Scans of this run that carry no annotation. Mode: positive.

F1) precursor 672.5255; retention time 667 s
133.0796=64% / 177.1062=100% / 178.1089=14% / 180.0922=9% / 195.1319=14%
220.1240=15% / 221.1334=30% / 245.2228=9% / 279.2281=11% / 280.2608=14%
294.2408=9% / 302.2419=35% / 304.2622=8% / 318.2350=54% / 319.2395=10%
327.1953=15% / 334.2311=14% / 336.2469=8% / 350.2289=12% / 350.2616=10%
364.2407=19% / 366.2584=20% / 371.2217=8% / 374.3014=9% / 378.2253=13%
415.2519=9% / 459.2786=56% / 460.2802=21%

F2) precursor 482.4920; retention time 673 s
226.2480=100% / 227.2513=15% / 244.2588=35% / 245.2621=5% / 283.2594=59%
284.2628=11% / 480.5129=9% / 482.4921=26%

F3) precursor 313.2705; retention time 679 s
119.0779=14% / 121.0933=23% / 123.1101=20% / 131.0787=25% / 133.0938=13%
135.1100=13% / 139.0714=11% / 139.1045=13% / 141.1220=12% / 145.0951=10%
147.1096=12% / 155.0993=31% / 161.0883=19% / 163.1051=21% / 165.1208=24%
193.1525=15% / 201.1585=13% / 244.0691=11% / 247.2014=75% / 248.2046=18%
255.2272=70% / 256.2597=100% / 257.2635=25% / 270.2740=12% / 277.2098=14%
287.0889=16% / 298.2703=11% / 313.2722=17%

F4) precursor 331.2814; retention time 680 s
109.0936=14% / 110.0982=18% / 111.0737=15% / 119.0808=14% / 125.0887=21%
135.0732=14% / 137.0898=19% / 142.1148=24% / 147.1130=14% / 149.0895=24%
149.1268=20% / 155.9886=15% / 163.1427=24% / 179.1365=25% / 184.0205=20%
201.1223=15% / 206.1096=46% / 220.1246=58% / 227.1964=38% / 239.2324=100%
240.2363=20% / 240.2657=16% / 254.8616=15% / 257.2440=43% / 277.2143=23%
286.2670=19% / 313.2699=35% / 329.0974=55%

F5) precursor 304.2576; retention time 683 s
132.9342=41% / 139.1023=38% / 143.0784=53% / 144.0732=38% / 146.9845=37%
149.1296=36% / 159.1105=36% / 162.9852=34% / 163.0655=40% / 175.8625=36%
180.8617=49% / 192.1381=36% / 200.1997=49% / 202.8640=42% / 204.9327=43%
209.0925=34% / 209.1939=36% / 212.2327=100% / 233.1451=42% / 236.0304=38%
245.1482=44% / 255.1704=34% / 268.2610=53% / 291.1932=41% / 300.9063=41%
301.1035=75% / 302.1072=35% / 302.2658=40%

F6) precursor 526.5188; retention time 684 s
133.0784=2% / 177.1058=2% / 242.2431=2% / 255.2291=2% / 270.2753=91%
271.2784=17% / 283.2594=82% / 284.2625=19% / 285.2662=2% / 288.2862=5%
298.3074=2% / 506.5299=3% / 526.5186=100%

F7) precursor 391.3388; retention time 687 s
114.0868=43% / 133.0788=57% / 133.0946=38% / 134.9675=35% / 139.1056=41%
149.0148=98% / 151.0921=37% / 158.1478=66% / 161.1234=31% / 167.9879=55%
177.1039=51% / 195.1152=84% / 196.1220=38% / 199.1479=30% / 219.0101=35%
221.1290=32% / 227.1942=40% / 251.0410=100% / 256.2594=41% / 261.2154=39%
269.2432=37% / 281.0488=31% / 283.2584=43% / 295.2723=41% / 302.2411=38%
332.2200=42% / 348.2480=70% / 389.1951=38%

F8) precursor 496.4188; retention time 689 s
133.0795=6% / 177.1064=8% / 218.1335=5% / 270.2401=5% / 280.2601=7%
282.2769=4% / 283.1713=100% / 284.1740=13% / 285.1759=3% / 285.2754=6%
294.2396=2% / 296.2532=2% / 298.2705=5% / 311.1664=3% / 327.1979=3%
329.3014=6% / 479.3933=95% / 480.3964=27% / 481.3986=6% / 492.3665=3%
493.3623=2% / 493.4416=2% / 494.3990=2% / 494.4702=3% / 494.5301=10%
496.4196=45%

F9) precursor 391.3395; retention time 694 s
112.1047=18% / 135.1100=30% / 142.1151=19% / 149.0173=100% / 150.0828=16%
156.1316=33% / 158.1462=57% / 159.1080=18% / 173.0894=21% / 176.1079=19%
181.1527=22% / 187.1428=22% / 195.1166=48% / 196.1984=17% / 201.1196=18%
209.0540=16% / 227.1755=16% / 228.1965=20% / 231.0524=24% / 256.2623=33%
293.2080=18% / 295.2737=20% / 304.2552=22% / 311.1319=17% / 348.2112=26%
348.2884=20% / 388.3928=23% / 389.2582=28%

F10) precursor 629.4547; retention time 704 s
125.0896=2% / 133.0790=2% / 139.0688=8% / 149.1257=17% / 151.1419=16%
152.1460=2% / 153.0840=4% / 167.1371=19% / 168.1401=3% / 170.1118=2%
177.1056=2% / 195.1322=100% / 196.1358=16% / 197.1395=2% / 206.1090=4%
220.1248=4% / 245.2215=3% / 261.2187=2% / 280.2592=2% / 283.2598=2%
318.2370=23% / 319.2411=5% / 320.2497=2% / 332.2149=3% / 334.2326=4%
336.2467=3% / 434.3162=19% / 435.3188=4%

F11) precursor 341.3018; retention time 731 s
121.0950=22% / 123.0744=10% / 133.0956=18% / 135.1099=12% / 139.1052=11%
142.1160=21% / 147.1111=15% / 149.0883=12% / 149.1265=15% / 151.1044=11%
153.1201=17% / 155.1008=15% / 159.1100=16% / 167.9872=15% / 169.1160=15%
172.1266=12% / 189.0855=12% / 189.1588=12% / 219.2054=16% / 240.2287=15%
243.2045=19% / 261.2179=14% / 280.2589=27% / 283.2603=38% / 284.2911=100%
285.2936=29% / 296.3271=14% / 297.2871=15%

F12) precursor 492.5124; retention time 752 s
133.0799=3% / 225.2155=2% / 239.2320=7% / 242.2440=3% / 242.2796=3%
254.2800=76% / 255.2833=16% / 256.2590=10% / 257.2635=2% / 268.2960=33%
269.3002=7% / 283.1723=3% / 478.4993=3% / 489.3383=2% / 492.5127=100%

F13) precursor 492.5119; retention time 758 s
133.0801=2% / 177.1062=3% / 225.2159=3% / 239.2318=8% / 242.2426=2%
242.2803=2% / 254.2802=83% / 255.2835=16% / 256.2597=9% / 256.2869=2%
268.2958=24% / 269.2994=4% / 270.2388=2% / 283.1716=4% / 452.4794=2%
478.4962=2% / 489.3654=3% / 492.5132=100%

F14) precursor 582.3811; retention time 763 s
122.0902=10% / 123.0865=2% / 124.0804=100% / 125.0832=7% / 291.1103=3%
298.3073=6% / 311.2907=6% / 347.1743=22% / 348.1783=4% / 403.2379=7%
579.3509=3%

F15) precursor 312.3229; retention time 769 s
156.1340=3% / 169.1161=5% / 172.1265=4% / 247.2013=8% / 251.1951=4%
255.2274=3% / 256.2586=3% / 261.2181=6% / 268.2246=4% / 270.2749=4%
275.1964=14% / 275.2700=7% / 276.2007=4% / 277.2123=17% / 278.2165=3%
278.2444=3% / 279.2279=13% / 280.2316=3% / 292.2242=7% / 293.2068=17%
293.2801=5% / 294.2106=4% / 295.2231=7% / 296.2556=4% / 309.1279=4%
310.2332=4% / 310.3065=27% / 312.3227=100%

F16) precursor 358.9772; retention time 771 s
169.1174=8% / 172.1273=16% / 174.1425=21% / 195.1170=9% / 239.9631=12%
261.2180=16% / 275.1973=17% / 277.2132=18% / 278.2438=12% / 279.2292=29%
280.2603=16% / 283.1703=36% / 292.2237=24% / 293.2068=30% / 294.2108=15%
294.2400=16% / 295.2200=14% / 296.2544=20% / 310.2336=14% / 316.2205=18%
318.2371=9% / 355.2457=12% / 355.2785=100% / 356.2379=11% / 356.2830=52%
357.2235=16% / 357.2586=40% / 358.9772=67%

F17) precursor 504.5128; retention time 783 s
239.2324=7% / 256.2594=7% / 266.2804=7% / 268.2960=100% / 269.2996=17%

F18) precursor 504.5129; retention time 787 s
239.2323=7% / 256.2593=8% / 266.2804=16% / 267.2838=3% / 268.2960=100%
269.2994=17% / 504.5131=4%

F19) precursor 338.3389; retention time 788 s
121.0941=100% / 123.1100=34% / 129.0634=24% / 135.1106=61% / 149.1269=33%
151.1417=45% / 153.1207=56% / 155.1359=34% / 159.9829=33% / 163.1069=42%
169.1158=41% / 179.1390=42% / 206.1115=30% / 220.1268=25% / 232.1655=25%
237.0718=26% / 261.2151=65% / 279.2298=36% / 280.2610=66% / 282.0752=26%
295.2701=28% / 296.3279=73% / 297.2882=25% / 298.2909=56% / 325.1910=27%
335.1196=38% / 336.1237=26% / 336.2466=44%

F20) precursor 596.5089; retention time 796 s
133.0789=18% / 177.1065=27% / 247.1628=6% / 266.1697=6% / 268.2943=12%
269.3004=6% / 279.2277=9% / 283.1725=8% / 296.2515=6% / 298.2693=6%
310.3064=6% / 311.2915=15% / 327.1986=5% / 371.2263=9% / 415.2523=10%
473.3445=10% / 506.5282=100% / 507.5330=31% / 508.5348=6% / 517.3700=36%
518.3752=7% / 593.5105=7% / 593.5831=10% / 594.4845=7% / 594.5157=10%
594.5646=11% / 594.5959=24% / 596.5145=6%

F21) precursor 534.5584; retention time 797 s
133.0791=1% / 239.2329=5% / 240.2357=1% / 254.2808=3% / 256.2594=6%
268.2975=5% / 269.3013=2% / 278.2439=2% / 280.2606=2% / 282.2765=5%
294.3139=4% / 296.3275=66% / 297.3307=14% / 311.2890=2% / 408.7851=1%
531.3497=2% / 531.3855=27% / 531.4577=3% / 532.3904=9% / 532.4619=2%
532.5452=3% / 534.5604=100%

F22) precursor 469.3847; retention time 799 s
133.0787=4% / 142.1165=3% / 174.1439=4% / 195.1179=3% / 214.1758=3%
226.2097=3% / 227.1961=9% / 239.1451=2% / 242.2068=3% / 268.2234=17%
270.2388=100% / 271.2421=23% / 283.1736=3% / 286.2347=4% / 288.2492=6%
298.2693=2% / 326.2996=4% / 466.4976=9% / 467.3685=6% / 467.5028=3%
469.3854=35%

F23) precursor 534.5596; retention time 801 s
239.2325=4% / 254.2797=2% / 256.2597=4% / 266.2801=1% / 268.2959=6%
269.3002=2% / 280.2594=2% / 282.2765=2% / 294.3118=2% / 296.2548=1%
296.3278=56% / 297.3314=10% / 298.2693=2% / 298.3355=2% / 363.7896=1%
408.4167=1% / 531.3867=20% / 531.4594=1% / 532.3896=8% / 532.5467=1%
534.5601=100%

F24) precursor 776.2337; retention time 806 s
207.0270=3% / 223.0585=15% / 224.0598=5% / 266.9944=12% / 268.9937=4%
281.0479=33% / 282.0475=9% / 283.0457=6% / 297.0792=8% / 298.0800=4%
299.0572=8% / 341.0156=31% / 342.0166=8% / 343.0122=8% / 355.0671=100%
356.0684=31% / 357.0655=18% / 358.0651=4% / 359.0249=8% / 371.1000=13%
372.0995=3% / 373.0959=3% / 415.0339=6% / 416.0359=3% / 417.0357=3%
429.0872=18% / 430.0868=7% / 431.0860=5%

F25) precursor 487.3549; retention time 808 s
207.1545=1% / 282.2722=2% / 283.1715=10% / 284.1740=7% / 285.1759=2%
315.1763=5% / 327.1990=3% / 415.2516=1% / 441.3212=2% / 443.2456=4%
444.2505=1% / 452.3206=1% / 467.3140=1% / 467.3590=1% / 468.3657=2%
469.3330=2% / 483.3651=1% / 483.4086=4% / 483.5063=3% / 484.3636=1%
484.4352=2% / 484.5093=2% / 485.2346=3% / 485.3050=2% / 485.3426=3%
485.3810=5% / 485.4352=3% / 487.3594=100%

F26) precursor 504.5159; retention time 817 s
239.2325=10% / 256.2595=12% / 257.2627=2% / 266.2806=55% / 267.2840=11%
268.2962=100% / 269.2996=18% / 394.4025=3% / 408.4177=2% / 422.4341=2%
504.5130=16%

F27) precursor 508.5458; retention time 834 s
239.2324=7% / 256.2593=10% / 257.2627=2% / 266.2804=11% / 267.2838=6%
268.2960=100% / 269.2994=20% / 504.5129=2% / 505.5162=3% / 506.5286=96%
508.5434=50%

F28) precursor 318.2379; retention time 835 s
140.9771=16% / 142.1183=20% / 157.9846=27% / 170.0049=28% / 170.1843=19%
171.9955=17% / 174.1598=19% / 175.0699=17% / 177.0841=25% / 183.9969=27%
219.1653=64% / 219.1862=20% / 220.0899=31% / 226.2110=20% / 240.0851=23%
255.2267=62% / 258.2365=17% / 264.0970=20% / 274.0598=16% / 296.3287=21%
302.0660=37% / 303.0736=23% / 305.1789=30% / 315.1768=73% / 315.2107=58%
315.3118=20% / 316.2051=23% / 318.2379=100%

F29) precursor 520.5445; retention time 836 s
151.0898=4% / 156.1320=2% / 239.2314=6% / 242.2812=2% / 249.9989=2%
256.2596=3% / 266.2810=6% / 268.2959=27% / 269.2998=6% / 270.2755=2%
280.2599=7% / 282.2760=53% / 282.3115=43% / 283.2781=14% / 283.3144=8%
284.2908=7% / 298.2721=4% / 318.2390=3% / 347.1732=6% / 441.8063=3%
504.5132=3% / 517.3701=100% / 517.4366=2% / 518.3730=29% / 520.5437=65%

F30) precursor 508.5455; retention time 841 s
239.2322=7% / 256.2593=9% / 266.2807=11% / 267.2838=5% / 268.2961=100%
269.2995=20% / 504.5131=3% / 505.5165=3% / 506.5286=94% / 508.5437=70%

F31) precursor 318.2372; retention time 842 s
116.0458=9% / 122.0896=10% / 150.1229=9% / 177.0857=16% / 198.1235=13%
199.1268=14% / 203.1381=20% / 207.0352=9% / 208.0365=16% / 215.0299=30%
217.0300=12% / 218.0307=18% / 219.1697=100% / 220.1728=29% / 226.0364=14%
232.0882=17% / 255.2266=80% / 276.1378=10% / 287.0858=16% / 304.1680=18%
305.1778=23% / 314.2822=16% / 315.1789=26% / 315.3116=14% / 316.2122=21%
316.2614=23% / 316.2933=18% / 318.2388=47%

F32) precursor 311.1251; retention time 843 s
187.0239=9% / 189.0222=3% / 205.0345=35% / 206.0373=3% / 207.0331=13%
215.0301=100% / 216.0325=7% / 217.0284=41% / 218.0301=3% / 268.2962=3%
309.1349=2% / 311.1253=8%

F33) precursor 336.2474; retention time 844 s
153.1226=10% / 154.1162=12% / 167.1145=8% / 168.1311=9% / 181.1641=25%
194.1075=12% / 206.1092=26% / 212.1370=13% / 215.0300=14% / 220.1260=91%
227.1971=14% / 228.1976=8% / 238.0362=10% / 240.2636=47% / 241.2681=16%
277.2602=10% / 278.2444=35% / 279.2466=8% / 279.2757=9% / 280.2599=100%
281.2617=8% / 295.2702=40% / 296.2937=8% / 296.3283=26% / 297.2870=54%
298.2861=21% / 332.3282=18% / 336.2476=18%

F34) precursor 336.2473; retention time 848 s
123.1096=8% / 132.0946=9% / 137.1001=53% / 194.1094=8% / 196.1621=8%
206.1102=31% / 212.1372=13% / 220.1257=100% / 221.1308=15% / 234.1415=16%
240.2653=17% / 248.1563=8% / 261.2166=19% / 263.2289=8% / 278.2437=50%
279.2484=12% / 279.2739=9% / 280.2594=57% / 281.2634=20% / 295.2711=55%
296.2739=8% / 296.3267=46% / 297.2859=62% / 297.3307=9% / 298.2831=8%
333.2516=8% / 334.2319=27% / 336.2442=38%

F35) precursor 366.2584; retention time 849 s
117.0855=10% / 123.0856=11% / 137.1008=100% / 138.1038=9% / 153.0962=6%
176.1372=7% / 194.1082=3% / 233.1720=5% / 244.1524=6% / 256.2594=3%
280.1490=2% / 318.2372=6% / 320.2531=18% / 321.2546=2% / 324.3224=45%
324.3588=2% / 325.3265=7% / 364.2425=3%

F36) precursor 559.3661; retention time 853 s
117.0855=16% / 133.0796=9% / 137.1007=98% / 138.1045=17% / 158.1464=9%
177.1061=8% / 179.1722=6% / 184.0193=5% / 229.0564=5% / 233.1718=100%
234.1758=13% / 259.2019=5% / 266.2796=7% / 269.1520=5% / 282.2765=12%
318.2350=9% / 320.2491=8% / 324.3598=21% / 371.1597=11% / 371.2248=5%
396.3782=5% / 415.2012=7% / 441.8032=5% / 463.2960=5% / 515.4186=5%
555.4404=6% / 556.5778=9% / 557.4720=6%

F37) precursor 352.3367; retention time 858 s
137.1003=100% / 155.8741=11% / 164.8663=57% / 166.8673=18% / 170.0056=11%
183.1533=12% / 184.8564=19% / 196.8576=15% / 197.8866=16% / 200.8543=28%
202.8626=13% / 203.8581=28% / 210.8755=34% / 211.8736=25% / 212.8512=17%
221.8530=16% / 225.1965=15% / 231.8615=13% / 240.8907=12% / 249.2503=12%
254.8642=100% / 255.8635=18% / 256.8654=13% / 258.8600=15% / 262.1352=11%
272.8749=36% / 309.0008=13% / 349.1790=34%

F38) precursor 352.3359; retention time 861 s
120.0843=16% / 137.0999=76% / 154.1166=17% / 164.8652=16% / 169.8632=24%
172.8553=24% / 182.0253=19% / 184.8578=21% / 186.9462=16% / 188.9969=21%
190.8669=16% / 201.8601=17% / 203.8586=62% / 212.8684=18% / 213.0000=16%
217.9053=15% / 218.8595=19% / 227.8843=18% / 233.9372=20% / 235.8284=16%
246.8569=27% / 251.8271=17% / 254.8637=100% / 255.8651=36% / 258.8603=23%
272.8729=23% / 290.8816=19% / 295.8360=22%

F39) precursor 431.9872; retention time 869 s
170.1128=4% / 183.0298=4% / 233.1709=96% / 234.1751=11% / 269.1482=17%
270.1525=4% / 271.1470=7% / 302.8126=6% / 311.8605=4% / 330.7766=4%
337.9122=3% / 343.9901=3% / 349.8145=5% / 358.3437=4% / 359.7198=3%
367.3228=4% / 372.1721=4% / 376.8188=5% / 378.8277=4% / 386.8432=4%
392.8136=10% / 393.7810=4% / 402.0442=4% / 406.7400=4% / 408.7358=4%
415.2505=7% / 429.9932=58% / 431.9904=100%

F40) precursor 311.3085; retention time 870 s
162.8284=51% / 174.8732=30% / 184.8800=31% / 185.8891=60% / 186.8892=38%
190.8663=29% / 200.8611=51% / 212.8636=29% / 218.8617=30% / 221.8518=58%
222.8547=32% / 224.8292=100% / 226.8258=37% / 229.8542=35% / 233.1848=30%
242.8395=34% / 250.8956=53% / 254.8640=91% / 256.2582=42% / 265.2101=30%
265.8594=57% / 267.8532=29% / 268.9067=57% / 272.8745=41% / 277.2141=34%
278.2142=30% / 283.8657=68% / 293.2091=30%

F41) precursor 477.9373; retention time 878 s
137.1014=47% / 138.1030=8% / 172.1138=6% / 173.0783=9% / 174.8735=9%
201.8605=7% / 210.9621=6% / 217.0271=7% / 219.0266=14% / 233.1714=100%
234.1746=11% / 240.0997=5% / 244.7885=6% / 262.8522=14% / 270.1327=7%
277.2104=7% / 293.9225=6% / 313.1793=5% / 316.1009=6% / 335.7236=8%
338.7985=7% / 348.0422=6% / 349.7011=10% / 370.7483=6% / 371.3312=6%
371.7919=11% / 385.2232=6% / 386.7796=5%

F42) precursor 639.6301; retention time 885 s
119.0277=38% / 133.0426=85% / 149.0377=55% / 150.0371=29% / 175.1445=42%
203.1791=33% / 225.1964=27% / 277.1082=33% / 282.8541=27% / 291.1236=29%
292.8749=27% / 311.3094=64% / 311.8575=30% / 312.3125=87% / 329.3195=84%
330.3222=27% / 347.8152=30% / 349.7650=27% / 363.7856=34% / 366.7506=27%
408.7773=29% / 430.7176=29% / 469.7267=30% / 487.6945=30% / 507.3179=100%
508.3190=41% / 605.4224=81% / 639.6278=36%

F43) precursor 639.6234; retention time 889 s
133.0425=3% / 291.8559=2% / 307.0256=2% / 311.3084=19% / 312.3153=7%
329.3211=6% / 330.3239=5% / 371.3118=7% / 372.3141=2% / 442.0465=3%
472.1813=2% / 504.8002=3% / 507.3148=14% / 508.3157=9% / 509.3151=7%
513.7058=4% / 561.7267=3% / 562.6805=2% / 567.7496=2% / 584.5773=3%
601.6123=3% / 605.4272=30% / 606.4261=17% / 607.4286=11% / 608.4263=3%
609.4517=3% / 623.4341=6% / 639.6288=100%

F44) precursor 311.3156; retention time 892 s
115.9599=32% / 137.1001=26% / 140.0593=27% / 158.9918=26% / 162.8281=72%
164.8234=68% / 169.8622=26% / 172.8553=100% / 175.0803=26% / 180.8596=28%
185.8876=75% / 186.0081=29% / 188.9722=26% / 189.0024=32% / 190.8235=32%
205.8344=29% / 206.8291=26% / 206.9447=34% / 208.8413=28% / 210.8719=65%
211.1419=29% / 217.0282=38% / 218.8415=28% / 226.8618=38% / 237.8761=39%
249.1443=33% / 274.9103=28% / 295.2000=28%

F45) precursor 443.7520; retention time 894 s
137.0999=39% / 220.0200=19% / 233.1716=100% / 234.1743=32% / 269.1501=47%
275.0158=17% / 275.0575=16% / 289.8766=16% / 311.3102=35% / 319.7232=16%
357.8936=18% / 361.8392=17% / 363.7798=17% / 364.8187=17% / 371.7890=17%
377.7391=30% / 380.6966=15% / 386.8049=19% / 395.1731=16% / 398.7563=18%
400.1943=17% / 400.7997=16% / 402.8239=17% / 402.8751=19% / 406.0794=21%
418.7704=15% / 420.3544=15% / 442.0197=32%

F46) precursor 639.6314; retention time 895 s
119.0270=28% / 133.0429=26% / 143.1188=22% / 149.0380=17% / 171.1513=39%
191.1416=16% / 199.1819=33% / 213.1987=23% / 253.2334=17% / 266.8491=18%
277.1062=21% / 278.1095=21% / 282.8319=22% / 288.7954=25% / 295.2755=23%
311.3102=100% / 312.3160=24% / 313.2890=28% / 329.3212=22% / 330.3271=37%
353.9862=17% / 406.7890=23% / 422.7359=19% / 496.7164=22% / 605.4237=43%
606.4257=25% / 607.4197=24% / 639.6324=39%

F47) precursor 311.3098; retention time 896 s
114.9684=33% / 117.9272=39% / 127.8989=84% / 145.0591=32% / 147.8697=37%
162.8295=33% / 163.9869=39% / 164.8656=88% / 164.8801=30% / 167.9060=31%
168.8807=42% / 169.0146=32% / 178.1249=34% / 184.0141=40% / 185.8589=31%
185.8873=100% / 186.8768=31% / 190.8665=43% / 197.8236=36% / 201.9034=38%
202.8473=32% / 210.8580=31% / 213.8593=33% / 217.8584=31% / 223.1012=35%
239.8625=32% / 254.8620=82% / 256.2580=86%

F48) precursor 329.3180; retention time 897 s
183.0989=19% / 184.0988=16% / 205.9801=22% / 225.8389=14% / 244.7926=33%
245.7995=31% / 245.8506=27% / 246.7889=16% / 247.8878=21% / 249.8575=13%
252.8697=17% / 254.8616=19% / 262.8225=14% / 267.2628=18% / 267.8609=16%
268.9073=14% / 272.8729=40% / 273.8774=14% / 279.0589=14% / 285.0948=13%
285.2747=100% / 285.8254=18% / 286.2797=27% / 288.8046=13% / 288.8596=14%
289.8857=13% / 291.8988=13% / 303.8241=15%

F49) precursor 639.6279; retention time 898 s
119.0271=19% / 127.0869=36% / 133.0433=63% / 141.1017=17% / 171.1486=15%
178.9922=18% / 209.0094=33% / 227.0168=24% / 236.8266=15% / 241.2292=20%
277.1083=20% / 281.2596=19% / 283.8696=17% / 284.9865=47% / 311.3087=100%
312.3123=30% / 329.3213=42% / 330.3203=30% / 331.3276=19% / 355.7926=20%
381.1339=15% / 381.7992=17% / 425.8079=18% / 455.8241=16% / 507.3142=29%
605.4265=41% / 606.4285=22% / 639.6334=24%

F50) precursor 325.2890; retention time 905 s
161.0893=16% / 170.9690=13% / 172.8561=13% / 179.0306=14% / 190.8657=38%
200.8618=20% / 203.9006=16% / 207.9779=13% / 210.0039=15% / 214.8654=13%
225.0135=12% / 234.8585=26% / 237.8343=16% / 239.8601=19% / 240.7994=14%
242.7948=100% / 243.8052=15% / 243.8795=20% / 244.7913=60% / 245.8490=36%
252.8705=27% / 260.8069=15% / 263.8574=15% / 270.8094=13% / 278.8206=21%
279.0872=23% / 283.8229=15% / 293.8932=13%

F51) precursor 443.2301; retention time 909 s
137.1018=100% / 149.0171=34% / 203.8881=35% / 222.9859=33% / 230.9772=34%
233.1697=66% / 241.0766=32% / 258.9966=33% / 262.8533=64% / 280.8813=32%
283.1253=46% / 294.1927=50% / 302.8412=33% / 311.3135=34% / 312.8779=36%
318.7895=36% / 322.7827=34% / 335.1867=48% / 343.7272=36% / 352.1960=38%
354.7969=45% / 362.8669=36% / 366.1494=34% / 371.7553=36% / 375.9261=36%
380.7451=36% / 406.1870=42% / 430.3002=32%

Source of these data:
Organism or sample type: Aspergillus terreus
Mass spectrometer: impact II
Run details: medium: AF6; extract: ethyl acetate; method: impact II; strain: NIH2624
Title: Aspergillus terreus NIH2624 in different media
MassIVE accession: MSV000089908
